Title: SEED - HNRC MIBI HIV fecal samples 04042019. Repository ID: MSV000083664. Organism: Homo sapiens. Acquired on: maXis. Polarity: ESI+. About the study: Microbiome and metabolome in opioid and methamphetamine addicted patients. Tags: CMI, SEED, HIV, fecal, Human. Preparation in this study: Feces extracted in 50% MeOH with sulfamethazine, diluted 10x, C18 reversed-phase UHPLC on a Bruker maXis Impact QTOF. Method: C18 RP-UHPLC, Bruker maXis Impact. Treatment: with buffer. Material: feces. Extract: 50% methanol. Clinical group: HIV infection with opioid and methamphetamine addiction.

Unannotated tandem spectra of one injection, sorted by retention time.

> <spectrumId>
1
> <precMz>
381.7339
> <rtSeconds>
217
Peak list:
{73.030, 11}
{80.056, 6}
{87.046, 7}
{89.062, 100}
{90.065, 6}
{102.070, 15}
{124.083, 7}
{131.073, 4}
{133.088, 91}
{134.092, 6}
{144.079, 11}
{166.094, 3}
{177.116, 41}
{178.119, 4}
{189.047, 6}
{196.089, 4}
{199.099, 4}
{217.110, 5}
{218.102, 4}
{221.142, 7}
{233.074, 11}
{261.135, 4}
{262.133, 3}
{277.100, 9}
{321.127, 3}
{331.179, 4}
{359.188, 5}

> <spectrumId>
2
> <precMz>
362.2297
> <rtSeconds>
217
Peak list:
{58.044, 4}
{71.049, 3}
{73.030, 44}
{80.057, 19}
{84.083, 3}
{87.046, 11}
{88.049, 2}
{89.062, 100}
{90.065, 4}
{102.070, 24}
{110.074, 2}
{115.076, 2}
{124.084, 13}
{131.074, 3}
{133.088, 52}
{134.092, 2}
{136.077, 3}
{146.095, 2}
{153.041, 2}
{175.097, 2}
{177.115, 11}
{198.080, 2}
{241.107, 2}
{345.134, 2}

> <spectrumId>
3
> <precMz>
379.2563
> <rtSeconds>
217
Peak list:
{73.031, 8}
{80.056, 7}
{87.046, 8}
{89.062, 100}
{90.065, 5}
{102.069, 15}
{124.084, 9}
{131.074, 3}
{133.089, 94}
{134.092, 4}
{144.080, 5}
{145.021, 3}
{155.101, 4}
{174.077, 4}
{177.116, 36}
{178.120, 4}
{189.047, 6}
{196.091, 4}
{218.104, 5}
{221.144, 6}
{233.075, 9}
{240.116, 4}
{262.130, 3}
{277.101, 5}
{321.128, 4}
{359.189, 5}
{365.154, 3}
{375.209, 3}

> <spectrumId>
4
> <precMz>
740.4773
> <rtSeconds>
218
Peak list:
{87.046, 6}
{89.062, 51}
{90.064, 2}
{117.094, 3}
{131.072, 8}
{133.088, 100}
{134.092, 8}
{159.104, 1}
{175.100, 7}
{177.116, 47}
{178.120, 5}
{219.127, 2}
{221.143, 10}
{265.169, 6}
{309.196, 3}
{310.199, 1}
{353.223, 3}
{397.251, 2}
{398.253, 1}
{441.279, 1}
{679.425, 2}
{723.450, 20}
{724.453, 8}
{725.457, 2}
{740.476, 20}

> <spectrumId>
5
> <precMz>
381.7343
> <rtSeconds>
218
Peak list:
{73.031, 11}
{80.057, 5}
{87.046, 8}
{89.062, 100}
{90.065, 5}
{102.069, 7}
{124.084, 5}
{129.106, 5}
{131.073, 5}
{133.089, 73}
{134.092, 6}
{144.080, 5}
{145.020, 5}
{146.098, 4}
{155.102, 6}
{166.093, 5}
{174.078, 4}
{177.116, 29}
{178.118, 6}
{189.048, 6}
{196.089, 5}
{218.104, 5}
{221.146, 6}
{233.075, 10}
{277.103, 6}
{287.151, 4}
{331.178, 4}
{375.211, 3}

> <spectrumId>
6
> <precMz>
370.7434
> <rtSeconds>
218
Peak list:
{71.054, 7}
{73.031, 25}
{80.057, 12}
{87.046, 22}
{89.062, 100}
{90.064, 9}
{102.070, 23}
{110.072, 8}
{111.074, 6}
{120.083, 11}
{124.085, 28}
{129.103, 16}
{131.074, 8}
{133.088, 73}
{134.092, 6}
{140.082, 6}
{151.154, 5}
{161.137, 7}
{177.116, 41}
{213.114, 8}
{286.206, 5}
{311.958, 5}
{325.085, 7}

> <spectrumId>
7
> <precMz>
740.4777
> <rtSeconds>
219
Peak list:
{84.082, 3}
{86.099, 5}
{87.047, 3}
{89.062, 38}
{90.063, 3}
{129.106, 7}
{131.072, 6}
{133.089, 100}
{134.090, 4}
{135.098, 3}
{136.077, 7}
{175.099, 4}
{177.114, 40}
{178.120, 5}
{215.145, 4}
{219.128, 5}
{221.140, 12}
{245.125, 3}
{265.174, 7}
{303.188, 4}
{309.191, 4}
{345.153, 7}
{353.222, 4}
{466.205, 3}
{723.452, 24}
{724.454, 9}
{738.405, 4}
{740.478, 20}

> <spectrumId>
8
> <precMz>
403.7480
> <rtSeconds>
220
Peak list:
{73.030, 10}
{80.057, 9}
{87.046, 10}
{89.062, 98}
{90.066, 4}
{102.070, 14}
{124.083, 12}
{131.073, 5}
{133.089, 100}
{134.093, 8}
{144.080, 15}
{146.097, 3}
{155.102, 4}
{166.094, 6}
{177.116, 48}
{178.120, 4}
{189.048, 4}
{199.099, 3}
{221.143, 11}
{233.074, 5}
{277.101, 5}
{287.152, 3}
{321.129, 3}
{331.180, 4}
{347.177, 3}
{375.208, 3}
{381.207, 4}
{381.705, 3}

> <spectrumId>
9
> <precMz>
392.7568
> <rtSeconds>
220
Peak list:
{73.030, 15}
{80.056, 11}
{87.046, 11}
{89.062, 100}
{90.065, 6}
{102.070, 20}
{111.076, 2}
{117.094, 2}
{120.082, 2}
{124.083, 13}
{131.072, 5}
{133.089, 81}
{134.093, 4}
{135.101, 1}
{144.080, 2}
{146.097, 5}
{155.102, 6}
{166.091, 1}
{175.101, 1}
{177.116, 26}
{178.119, 1}
{195.125, 1}
{217.110, 2}
{221.141, 4}
{261.135, 1}
{287.151, 2}
{331.179, 1}
{391.203, 2}

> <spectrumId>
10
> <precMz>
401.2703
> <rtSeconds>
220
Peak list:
{73.031, 9}
{80.057, 7}
{87.046, 9}
{89.062, 92}
{90.066, 4}
{102.070, 17}
{124.083, 13}
{131.073, 4}
{133.089, 100}
{134.092, 6}
{144.080, 10}
{146.097, 5}
{155.103, 6}
{166.094, 4}
{175.100, 3}
{177.116, 46}
{178.121, 4}
{189.048, 5}
{196.090, 4}
{207.058, 2}
{218.104, 4}
{221.143, 8}
{233.075, 8}
{277.102, 6}
{331.181, 3}
{375.208, 3}
{381.203, 6}
{391.201, 4}

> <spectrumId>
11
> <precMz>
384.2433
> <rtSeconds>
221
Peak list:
{58.045, 2}
{73.030, 29}
{80.057, 21}
{87.046, 15}
{89.062, 100}
{90.064, 5}
{102.070, 22}
{111.075, 3}
{116.079, 2}
{117.094, 2}
{124.084, 17}
{131.073, 3}
{133.089, 75}
{134.092, 4}
{146.096, 3}
{151.098, 2}
{155.104, 2}
{159.103, 2}
{168.065, 2}
{177.116, 11}
{178.120, 2}
{196.060, 2}
{217.101, 2}
{238.067, 2}
{239.070, 3}
{261.143, 2}
{364.138, 2}
{365.144, 3}

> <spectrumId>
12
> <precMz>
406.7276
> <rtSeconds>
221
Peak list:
{87.045, 2}
{89.062, 46}
{90.065, 4}
{131.073, 2}
{133.089, 43}
{134.093, 4}
{144.080, 11}
{166.093, 2}
{177.116, 30}
{178.119, 5}
{189.047, 2}
{199.099, 3}
{217.109, 3}
{221.142, 5}
{233.071, 2}
{261.135, 2}
{287.154, 2}
{331.181, 3}
{375.207, 2}
{391.202, 3}
{403.720, 4}
{404.217, 5}
{406.727, 100}

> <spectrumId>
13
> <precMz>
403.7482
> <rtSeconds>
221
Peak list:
{73.031, 10}
{80.057, 7}
{87.046, 12}
{89.062, 100}
{90.065, 4}
{102.070, 14}
{124.083, 7}
{129.105, 3}
{131.075, 5}
{133.089, 96}
{134.092, 7}
{144.080, 16}
{145.021, 3}
{155.104, 3}
{166.093, 5}
{175.101, 3}
{177.116, 40}
{178.119, 4}
{189.047, 4}
{199.099, 3}
{221.143, 8}
{233.076, 5}
{277.102, 4}
{331.180, 3}
{347.176, 3}
{381.202, 3}

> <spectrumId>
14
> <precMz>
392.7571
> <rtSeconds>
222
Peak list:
{73.030, 12}
{80.057, 10}
{86.097, 2}
{87.046, 6}
{89.062, 100}
{90.065, 7}
{102.069, 21}
{110.072, 2}
{117.096, 1}
{120.083, 5}
{124.083, 16}
{129.104, 5}
{131.073, 6}
{133.089, 76}
{134.092, 5}
{135.092, 2}
{136.081, 2}
{144.081, 3}
{151.103, 2}
{155.103, 5}
{159.104, 2}
{177.116, 23}
{178.119, 2}
{221.144, 4}
{287.169, 2}
{331.182, 2}
{347.182, 1}
{391.203, 2}

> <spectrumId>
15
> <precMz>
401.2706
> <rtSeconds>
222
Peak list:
{73.030, 7}
{80.056, 6}
{87.046, 10}
{89.062, 100}
{90.066, 4}
{102.069, 17}
{117.096, 3}
{120.084, 3}
{122.067, 3}
{124.083, 11}
{129.104, 4}
{131.073, 5}
{133.089, 84}
{134.091, 5}
{144.079, 8}
{155.102, 3}
{166.094, 3}
{177.116, 38}
{189.047, 3}
{196.091, 2}
{199.099, 3}
{221.142, 9}
{233.073, 6}
{240.117, 4}
{277.100, 3}
{375.208, 3}
{381.201, 4}
{391.206, 3}

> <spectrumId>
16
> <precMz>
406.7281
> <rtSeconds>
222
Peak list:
{73.031, 9}
{86.098, 6}
{87.048, 6}
{89.062, 76}
{102.070, 5}
{103.040, 8}
{104.055, 6}
{120.084, 11}
{124.085, 13}
{129.105, 13}
{133.089, 66}
{134.092, 10}
{135.099, 5}
{136.079, 7}
{144.080, 5}
{166.088, 5}
{177.116, 56}
{178.121, 9}
{185.082, 5}
{193.039, 5}
{201.126, 5}
{243.126, 8}
{287.155, 6}
{315.200, 6}
{405.211, 5}
{406.727, 100}

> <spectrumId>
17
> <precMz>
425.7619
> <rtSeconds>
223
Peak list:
{73.030, 7}
{80.057, 5}
{87.046, 6}
{89.062, 77}
{90.066, 5}
{102.070, 12}
{124.083, 12}
{131.073, 4}
{133.089, 100}
{134.092, 7}
{144.080, 15}
{146.097, 3}
{155.102, 6}
{166.093, 9}
{175.100, 3}
{177.116, 47}
{178.120, 3}
{221.143, 9}
{233.075, 4}
{262.134, 2}
{331.178, 2}
{375.207, 3}
{391.202, 3}
{403.214, 2}
{419.234, 2}

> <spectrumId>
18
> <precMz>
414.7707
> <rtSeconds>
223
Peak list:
{73.031, 15}
{80.056, 12}
{87.046, 9}
{88.050, 1}
{89.062, 96}
{90.065, 5}
{102.070, 19}
{111.074, 4}
{115.079, 1}
{117.092, 2}
{120.082, 1}
{124.083, 15}
{131.073, 6}
{133.089, 100}
{134.092, 7}
{144.081, 4}
{146.097, 5}
{155.102, 5}
{166.094, 1}
{175.101, 2}
{177.116, 38}
{178.119, 3}
{221.143, 5}
{243.126, 1}
{331.182, 1}
{347.176, 2}
{375.208, 2}
{391.204, 1}

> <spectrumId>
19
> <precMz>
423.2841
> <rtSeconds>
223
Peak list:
{73.030, 6}
{80.056, 6}
{87.046, 6}
{89.062, 82}
{90.065, 5}
{102.070, 13}
{124.083, 12}
{131.073, 5}
{133.089, 100}
{134.092, 6}
{144.080, 15}
{146.097, 6}
{155.102, 5}
{166.093, 4}
{175.100, 3}
{177.116, 51}
{178.120, 4}
{196.090, 2}
{199.098, 2}
{221.143, 9}
{233.073, 4}
{240.117, 3}
{265.169, 2}
{277.102, 3}
{331.180, 2}
{375.207, 3}
{403.218, 3}
{419.233, 3}

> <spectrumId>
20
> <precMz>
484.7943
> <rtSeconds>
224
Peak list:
{86.099, 10}
{87.048, 8}
{89.062, 79}
{101.062, 15}
{102.071, 7}
{110.074, 13}
{120.082, 16}
{129.106, 10}
{133.089, 100}
{136.077, 8}
{145.089, 12}
{159.098, 9}
{177.117, 29}
{195.124, 7}
{217.108, 8}
{261.136, 13}
{305.164, 20}
{349.188, 18}
{360.184, 7}
{361.189, 18}
{393.218, 36}
{394.217, 9}
{405.220, 25}
{437.243, 35}
{438.248, 11}
{449.247, 26}
{481.272, 16}
{482.269, 11}

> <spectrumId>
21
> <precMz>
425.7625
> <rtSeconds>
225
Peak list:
{73.031, 9}
{80.056, 6}
{87.046, 10}
{89.062, 100}
{90.065, 4}
{102.070, 16}
{124.083, 12}
{131.074, 5}
{133.089, 98}
{134.093, 6}
{144.080, 15}
{146.098, 5}
{155.102, 3}
{166.094, 6}
{175.101, 2}
{177.116, 41}
{178.120, 5}
{189.048, 3}
{199.099, 2}
{221.144, 9}
{233.074, 5}
{277.104, 3}
{287.153, 3}
{331.181, 3}
{375.207, 4}
{403.216, 3}
{419.236, 3}

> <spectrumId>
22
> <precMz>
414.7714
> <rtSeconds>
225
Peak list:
{58.046, 3}
{73.031, 15}
{80.057, 16}
{87.047, 10}
{89.062, 100}
{90.065, 4}
{102.070, 21}
{111.075, 2}
{117.094, 1}
{124.084, 16}
{131.074, 4}
{133.089, 92}
{134.093, 5}
{136.080, 2}
{144.081, 4}
{146.098, 3}
{155.102, 5}
{159.104, 2}
{168.111, 3}
{175.103, 2}
{177.116, 28}
{178.119, 3}
{195.130, 2}
{221.146, 3}
{243.121, 1}
{347.173, 2}
{375.204, 2}
{391.199, 2}

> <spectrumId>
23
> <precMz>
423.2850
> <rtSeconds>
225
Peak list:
{73.031, 5}
{80.056, 7}
{87.047, 12}
{89.062, 92}
{90.065, 5}
{102.070, 20}
{117.093, 3}
{120.084, 4}
{124.084, 13}
{131.074, 7}
{133.089, 100}
{134.093, 7}
{144.080, 14}
{146.098, 3}
{155.103, 4}
{166.094, 5}
{175.101, 3}
{177.116, 55}
{178.120, 3}
{189.049, 4}
{196.090, 3}
{199.101, 3}
{218.104, 3}
{221.144, 10}
{233.076, 4}
{277.102, 5}
{287.154, 3}
{403.220, 4}

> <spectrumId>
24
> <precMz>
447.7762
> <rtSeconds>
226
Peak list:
{73.031, 6}
{80.057, 5}
{87.046, 7}
{89.062, 74}
{90.065, 3}
{102.070, 14}
{124.084, 11}
{131.074, 5}
{133.089, 100}
{134.093, 7}
{144.081, 17}
{146.097, 5}
{155.103, 8}
{166.094, 8}
{175.101, 3}
{177.117, 46}
{178.120, 5}
{188.107, 3}
{221.144, 10}
{233.075, 3}
{265.171, 2}
{287.153, 2}
{391.203, 3}
{419.233, 2}
{435.231, 2}

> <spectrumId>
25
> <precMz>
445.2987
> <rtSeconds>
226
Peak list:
{73.031, 6}
{80.057, 6}
{87.047, 7}
{89.062, 72}
{90.065, 4}
{102.070, 14}
{111.076, 2}
{124.084, 13}
{131.074, 4}
{133.089, 100}
{134.092, 6}
{144.081, 14}
{146.097, 6}
{155.103, 8}
{166.094, 6}
{175.100, 4}
{177.117, 49}
{178.120, 3}
{188.108, 2}
{221.144, 9}
{233.075, 2}
{240.118, 2}
{265.172, 2}
{287.155, 2}
{331.180, 2}
{375.206, 3}
{425.231, 2}
{435.232, 2}

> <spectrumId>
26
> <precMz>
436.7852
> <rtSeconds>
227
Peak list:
{73.030, 12}
{80.057, 10}
{87.046, 10}
{89.062, 96}
{90.066, 5}
{102.070, 26}
{111.075, 2}
{117.093, 2}
{124.084, 19}
{131.073, 5}
{133.089, 100}
{134.093, 4}
{135.105, 1}
{144.081, 5}
{146.097, 5}
{155.103, 6}
{159.106, 2}
{166.093, 2}
{175.101, 2}
{177.116, 37}
{178.120, 3}
{221.143, 6}
{265.169, 1}
{287.153, 1}
{331.181, 1}
{375.209, 1}
{419.234, 1}
{435.230, 2}

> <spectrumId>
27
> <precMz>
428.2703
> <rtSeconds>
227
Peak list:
{58.045, 2}
{71.051, 2}
{73.031, 27}
{73.068, 2}
{80.057, 22}
{87.047, 14}
{89.062, 100}
{90.066, 7}
{102.070, 30}
{111.076, 4}
{113.066, 1}
{115.081, 1}
{117.092, 2}
{120.084, 3}
{124.083, 22}
{129.105, 3}
{131.073, 3}
{133.089, 83}
{134.093, 5}
{135.097, 1}
{146.096, 4}
{155.104, 4}
{175.098, 1}
{177.116, 20}
{178.122, 2}
{195.128, 1}

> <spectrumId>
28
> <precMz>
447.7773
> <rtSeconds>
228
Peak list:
{73.031, 8}
{80.057, 9}
{87.046, 8}
{89.062, 97}
{90.066, 6}
{102.070, 17}
{117.095, 2}
{124.084, 14}
{131.074, 7}
{133.089, 100}
{134.093, 8}
{144.081, 17}
{146.098, 4}
{155.103, 6}
{166.094, 7}
{175.101, 3}
{177.116, 49}
{178.120, 4}
{199.098, 3}
{221.144, 10}
{233.076, 4}
{331.180, 3}
{375.210, 2}
{391.206, 2}
{419.237, 2}
{435.231, 3}

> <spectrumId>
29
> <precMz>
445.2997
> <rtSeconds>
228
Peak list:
{73.031, 8}
{80.056, 7}
{87.046, 7}
{89.062, 89}
{90.065, 3}
{102.070, 12}
{117.095, 2}
{122.068, 2}
{124.084, 12}
{131.073, 3}
{133.089, 100}
{134.092, 6}
{144.081, 14}
{146.099, 2}
{155.103, 6}
{166.094, 5}
{175.101, 3}
{177.117, 41}
{178.120, 4}
{199.099, 3}
{221.145, 10}
{233.075, 4}
{261.137, 2}
{277.107, 2}
{419.233, 3}
{425.230, 2}
{435.229, 2}
{437.245, 2}

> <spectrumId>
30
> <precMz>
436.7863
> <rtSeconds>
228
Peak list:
{73.031, 10}
{80.057, 14}
{87.047, 13}
{89.040, 3}
{89.062, 97}
{90.066, 4}
{102.071, 15}
{111.076, 3}
{113.064, 2}
{117.094, 2}
{120.084, 2}
{124.085, 16}
{129.105, 2}
{131.073, 5}
{133.089, 100}
{134.093, 6}
{144.081, 3}
{146.097, 7}
{155.102, 6}
{159.102, 2}
{175.102, 2}
{177.117, 30}
{178.120, 2}
{221.145, 4}
{261.140, 2}
{265.171, 2}
{419.236, 2}
{435.228, 2}

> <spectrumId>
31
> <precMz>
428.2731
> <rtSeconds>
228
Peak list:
{73.030, 34}
{80.056, 24}
{86.097, 4}
{87.049, 5}
{89.062, 100}
{90.066, 7}
{102.070, 49}
{110.074, 4}
{111.077, 4}
{120.083, 8}
{124.083, 23}
{129.105, 11}
{133.090, 87}
{134.096, 6}
{136.079, 5}
{146.096, 7}
{159.105, 5}
{177.116, 14}
{221.108, 4}
{275.144, 7}
{351.141, 8}
{363.139, 6}

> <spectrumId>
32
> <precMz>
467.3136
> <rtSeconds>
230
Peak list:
{73.031, 5}
{80.057, 6}
{87.047, 6}
{89.062, 71}
{90.066, 2}
{102.070, 15}
{111.076, 2}
{124.084, 14}
{131.074, 6}
{133.089, 100}
{134.093, 6}
{144.081, 15}
{146.098, 5}
{155.103, 9}
{166.094, 8}
{175.101, 4}
{177.117, 50}
{178.120, 4}
{188.108, 2}
{221.144, 12}
{233.077, 2}
{265.171, 3}
{287.155, 2}
{309.199, 2}
{331.180, 2}
{344.181, 3}
{375.211, 2}
{435.232, 2}

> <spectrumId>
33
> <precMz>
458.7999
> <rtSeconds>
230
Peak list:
{73.031, 10}
{80.057, 11}
{87.047, 11}
{89.062, 92}
{90.066, 4}
{102.070, 23}
{111.075, 2}
{115.078, 1}
{117.095, 2}
{122.067, 1}
{124.084, 17}
{131.074, 5}
{133.090, 100}
{134.093, 7}
{144.081, 7}
{146.098, 6}
{155.103, 7}
{166.094, 2}
{168.112, 1}
{175.101, 2}
{177.117, 38}
{178.120, 3}
{195.128, 1}
{221.144, 6}
{265.174, 1}
{331.182, 1}
{391.203, 1}
{435.231, 2}

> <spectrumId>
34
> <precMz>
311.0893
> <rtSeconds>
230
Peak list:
{92.052, 19}
{93.057, 1}
{108.047, 38}
{109.051, 2}
{124.053, 1}
{125.063, 1}
{126.071, 1}
{127.053, 4}
{141.057, 4}
{154.065, 12}
{155.073, 6}
{156.016, 39}
{156.081, 100}
{157.019, 3}
{157.053, 1}
{157.085, 6}
{158.012, 2}
{173.063, 10}
{174.068, 2}
{218.029, 12}
{230.086, 8}
{245.110, 14}
{246.111, 2}
{311.089, 19}

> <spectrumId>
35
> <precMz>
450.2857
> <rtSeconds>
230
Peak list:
{71.053, 3}
{73.031, 21}
{73.068, 1}
{74.034, 2}
{80.057, 16}
{87.047, 13}
{89.063, 100}
{90.066, 7}
{102.070, 32}
{110.073, 2}
{111.076, 2}
{115.078, 3}
{117.094, 3}
{120.083, 1}
{124.084, 21}
{126.094, 1}
{129.107, 3}
{130.091, 1}
{131.073, 4}
{133.089, 85}
{134.092, 6}
{146.097, 7}
{155.103, 3}
{159.105, 3}
{175.103, 1}
{177.116, 19}
{178.125, 1}
{265.174, 1}

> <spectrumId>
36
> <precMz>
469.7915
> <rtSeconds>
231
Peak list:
{73.031, 7}
{80.057, 7}
{87.047, 8}
{89.062, 81}
{90.066, 3}
{102.071, 14}
{124.084, 10}
{131.074, 5}
{133.090, 100}
{134.093, 7}
{144.081, 16}
{146.098, 5}
{155.102, 6}
{166.094, 7}
{175.100, 4}
{177.117, 48}
{178.120, 5}
{199.099, 2}
{221.144, 11}
{233.076, 3}
{265.172, 3}
{331.183, 2}
{344.182, 8}
{345.186, 2}
{391.205, 2}
{435.228, 2}

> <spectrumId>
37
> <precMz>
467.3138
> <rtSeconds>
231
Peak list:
{73.030, 7}
{80.057, 7}
{87.046, 8}
{89.062, 82}
{90.066, 3}
{102.071, 15}
{124.084, 14}
{129.106, 3}
{131.074, 4}
{133.090, 100}
{134.093, 6}
{144.081, 15}
{146.097, 4}
{155.103, 7}
{166.094, 7}
{175.101, 4}
{177.117, 46}
{178.120, 3}
{188.108, 2}
{221.144, 10}
{233.076, 3}
{265.171, 2}
{331.180, 3}
{344.182, 11}
{345.182, 3}
{375.207, 2}
{447.246, 2}

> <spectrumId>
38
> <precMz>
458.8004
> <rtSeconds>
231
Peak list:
{73.031, 10}
{80.057, 9}
{87.047, 10}
{89.062, 86}
{90.065, 2}
{102.070, 19}
{111.078, 2}
{113.059, 2}
{120.083, 3}
{124.084, 11}
{129.107, 4}
{131.075, 4}
{133.089, 100}
{134.093, 6}
{144.081, 7}
{146.098, 5}
{155.103, 8}
{159.097, 2}
{166.090, 2}
{175.104, 2}
{177.117, 35}
{178.121, 2}
{195.127, 2}
{221.143, 4}
{239.154, 1}
{305.161, 2}
{347.172, 1}
{375.208, 2}

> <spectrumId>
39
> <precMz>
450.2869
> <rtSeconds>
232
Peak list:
{73.031, 20}
{73.067, 4}
{80.057, 11}
{84.084, 12}
{86.098, 7}
{87.047, 19}
{89.063, 100}
{90.066, 7}
{102.071, 36}
{103.073, 6}
{110.072, 5}
{117.094, 4}
{120.083, 34}
{121.089, 8}
{124.083, 21}
{129.106, 13}
{130.107, 4}
{133.089, 69}
{134.092, 7}
{136.078, 5}
{143.121, 8}
{150.093, 4}
{155.103, 4}
{156.083, 8}
{169.138, 4}
{177.116, 23}
{240.142, 4}
{279.177, 4}

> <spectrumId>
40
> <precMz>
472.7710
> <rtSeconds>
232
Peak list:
{73.031, 9}
{80.056, 4}
{87.047, 9}
{89.062, 78}
{90.067, 3}
{102.070, 12}
{117.094, 4}
{124.084, 9}
{129.108, 4}
{131.076, 5}
{133.090, 92}
{134.094, 7}
{144.081, 18}
{146.099, 6}
{155.103, 5}
{166.094, 7}
{177.117, 41}
{178.120, 5}
{221.144, 11}
{375.210, 3}
{391.207, 4}
{419.239, 3}
{469.762, 6}
{470.260, 3}
{472.772, 100}

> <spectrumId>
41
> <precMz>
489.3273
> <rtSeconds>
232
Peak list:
{73.031, 4}
{80.057, 6}
{87.047, 8}
{89.062, 71}
{90.065, 3}
{102.070, 14}
{111.076, 2}
{117.094, 2}
{122.068, 2}
{124.084, 14}
{131.074, 5}
{133.090, 100}
{134.093, 6}
{144.081, 16}
{146.098, 5}
{155.103, 8}
{166.095, 8}
{175.101, 3}
{177.117, 44}
{178.120, 3}
{188.108, 3}
{199.131, 2}
{221.144, 12}
{265.171, 3}
{331.182, 2}
{391.203, 2}
{435.233, 2}
{479.259, 2}

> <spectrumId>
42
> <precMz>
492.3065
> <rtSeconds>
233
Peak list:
{73.031, 4}
{80.057, 7}
{87.047, 7}
{89.062, 72}
{90.066, 4}
{102.070, 15}
{124.084, 13}
{131.074, 4}
{133.090, 100}
{134.093, 8}
{144.081, 20}
{146.098, 5}
{155.103, 7}
{166.094, 9}
{175.101, 3}
{177.117, 50}
{178.120, 5}
{188.108, 3}
{221.144, 12}
{265.171, 3}
{331.182, 2}
{375.207, 2}
{391.204, 2}
{435.230, 2}
{479.258, 3}

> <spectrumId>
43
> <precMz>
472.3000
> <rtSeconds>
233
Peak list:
{73.031, 24}
{80.057, 21}
{87.047, 11}
{89.062, 100}
{90.066, 3}
{102.070, 32}
{111.076, 4}
{117.094, 4}
{124.084, 27}
{126.095, 6}
{129.105, 3}
{131.074, 3}
{133.090, 97}
{134.092, 7}
{146.097, 8}
{155.102, 4}
{166.091, 16}
{175.100, 3}
{177.116, 21}
{178.093, 2}
{180.107, 4}
{221.145, 3}
{285.167, 5}
{321.055, 3}
{344.181, 6}
{345.190, 85}
{346.193, 20}
{470.277, 44}

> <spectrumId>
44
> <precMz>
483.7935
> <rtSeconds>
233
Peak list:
{73.031, 11}
{80.057, 12}
{87.047, 11}
{89.062, 93}
{90.066, 4}
{102.071, 22}
{117.093, 2}
{124.084, 17}
{131.073, 4}
{133.090, 100}
{134.093, 7}
{144.081, 9}
{146.098, 6}
{155.103, 6}
{159.105, 1}
{166.093, 3}
{175.100, 3}
{177.117, 38}
{178.121, 4}
{199.100, 2}
{221.144, 7}
{222.147, 1}
{265.171, 2}
{287.154, 1}
{361.200, 3}
{435.232, 2}
{479.259, 2}
{481.278, 2}

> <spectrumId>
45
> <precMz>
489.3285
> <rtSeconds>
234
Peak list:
{73.031, 6}
{80.057, 8}
{87.047, 7}
{89.062, 89}
{90.066, 4}
{102.071, 16}
{111.076, 3}
{124.084, 11}
{131.075, 5}
{133.090, 100}
{134.093, 5}
{144.081, 17}
{146.097, 4}
{155.104, 7}
{166.094, 7}
{175.101, 3}
{177.117, 48}
{178.122, 4}
{188.109, 2}
{199.100, 2}
{199.132, 3}
{221.145, 11}
{261.138, 2}
{265.173, 3}
{287.156, 2}
{391.205, 2}
{419.237, 2}
{479.261, 2}

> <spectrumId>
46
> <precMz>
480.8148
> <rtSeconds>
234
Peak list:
{73.031, 12}
{73.068, 1}
{80.057, 9}
{86.100, 2}
{87.047, 13}
{89.062, 90}
{90.065, 7}
{102.071, 21}
{110.075, 2}
{117.095, 2}
{120.084, 4}
{124.084, 16}
{129.105, 2}
{131.075, 3}
{133.090, 100}
{134.093, 8}
{144.081, 7}
{146.097, 5}
{155.103, 7}
{166.096, 3}
{175.102, 4}
{177.117, 32}
{178.121, 3}
{195.129, 1}
{221.144, 5}
{243.125, 1}
{287.160, 2}
{419.239, 1}

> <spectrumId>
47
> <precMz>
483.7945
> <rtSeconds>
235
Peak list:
{73.030, 13}
{80.057, 9}
{86.100, 4}
{87.047, 11}
{89.063, 100}
{90.065, 3}
{102.071, 24}
{110.074, 5}
{120.083, 6}
{124.083, 13}
{129.106, 6}
{131.074, 4}
{133.090, 90}
{134.093, 8}
{144.080, 10}
{146.100, 5}
{155.102, 7}
{156.080, 7}
{159.106, 3}
{166.094, 3}
{177.117, 36}
{178.121, 6}
{221.145, 3}
{309.200, 3}
{359.138, 4}
{361.196, 4}
{365.157, 10}
{366.162, 5}

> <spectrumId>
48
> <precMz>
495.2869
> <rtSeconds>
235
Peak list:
{58.045, 2}
{73.031, 17}
{80.057, 23}
{84.084, 2}
{87.047, 11}
{89.063, 95}
{90.065, 3}
{102.071, 38}
{111.076, 4}
{115.080, 2}
{117.094, 2}
{120.083, 3}
{124.084, 28}
{129.107, 2}
{131.074, 4}
{133.090, 100}
{134.092, 9}
{144.083, 2}
{146.098, 8}
{155.104, 8}
{159.106, 2}
{166.095, 1}
{168.110, 3}
{175.100, 2}
{177.117, 37}
{178.121, 3}
{221.145, 5}
{495.287, 12}

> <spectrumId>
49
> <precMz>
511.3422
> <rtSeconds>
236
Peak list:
{73.031, 4}
{80.057, 6}
{87.047, 7}
{89.062, 69}
{90.066, 4}
{102.070, 15}
{117.094, 2}
{122.068, 2}
{124.084, 13}
{131.074, 5}
{133.090, 100}
{134.093, 6}
{144.081, 17}
{146.099, 5}
{155.104, 8}
{166.095, 9}
{175.101, 4}
{177.117, 47}
{178.121, 3}
{188.109, 3}
{199.132, 2}
{221.145, 12}
{265.172, 3}
{287.155, 2}
{375.210, 2}
{391.206, 2}
{435.232, 2}
{479.260, 2}

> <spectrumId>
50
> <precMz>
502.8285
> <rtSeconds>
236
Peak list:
{73.031, 9}
{73.068, 2}
{80.057, 10}
{87.047, 9}
{89.063, 80}
{90.066, 3}
{102.071, 19}
{111.076, 2}
{113.063, 1}
{117.094, 3}
{124.084, 16}
{131.074, 5}
{133.090, 100}
{134.093, 6}
{144.081, 7}
{146.098, 6}
{155.104, 7}
{166.095, 3}
{168.109, 1}
{175.102, 2}
{177.117, 36}
{178.120, 3}
{199.131, 1}
{221.145, 8}
{265.173, 1}
{305.168, 1}
{359.138, 2}
{377.149, 1}

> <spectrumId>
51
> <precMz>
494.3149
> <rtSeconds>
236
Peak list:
{73.031, 23}
{80.057, 17}
{86.098, 2}
{87.047, 16}
{89.062, 94}
{90.066, 5}
{102.071, 41}
{111.075, 4}
{113.064, 2}
{117.095, 3}
{120.083, 3}
{124.084, 26}
{129.106, 2}
{131.076, 5}
{133.090, 100}
{134.093, 7}
{144.080, 2}
{146.096, 7}
{148.078, 1}
{155.104, 9}
{159.105, 2}
{166.094, 2}
{175.100, 3}
{177.117, 29}
{178.121, 2}
{221.143, 3}
{367.172, 6}
{492.269, 2}
